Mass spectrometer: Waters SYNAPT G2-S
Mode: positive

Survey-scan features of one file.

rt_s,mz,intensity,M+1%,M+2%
805,601.373,4.5e3,-,-
805,1148.325,4.4e3,-,-
807,150.027,1.3e4,-,-
807,777.548,9.0e3,-,-
807,1008.741,8.2e3,-,-
807,784.578,4.2e3,-,-
809,733.519,1.4e4,-,-
809,1096.795,8.7e3,67,-
809,1184.847,8.2e3,73,-
809,616.958,4.4e3,-,-
809,455.338,4.2e3,-,-
811,791.561,1.4e4,73,-
811,527.401,1.1e4,-,-
811,685.578,1.0e4,-,-
811,661.502,1.0e4,-,-
811,964.714,9.0e3,-,-
811,1052.766,8.7e3,58,-
811,1140.821,8.5e3,67,-
811,920.687,8.0e3,67,-
811,589.521,7.6e3,-,-
811,835.586,7.0e3,-,-
811,505.388,6.5e3,-,-
811,686.556,6.5e3,-,-
811,388.394,5.8e3,-,-
811,430.244,5.3e3,-,-
811,287.237,5.0e3,-,-
811,471.287,4.4e3,-,-
814,594.602,1.4e4,-,-
814,726.523,1.3e4,-,-
814,770.546,1.3e4,-,-
814,594.446,1.2e4,-,-
814,813.574,1.0e4,68,-
814,656.536,9.2e3,-,-
814,562.916,7.5e3,91,-
814,688.611,6.9e3,-,-
814,312.362,6.6e3,-,-
814,550.418,6.3e3,-,-
814,1009.743,6.0e3,-,-
814,660.985,5.9e3,-,-
814,427.305,5.8e3,-,-
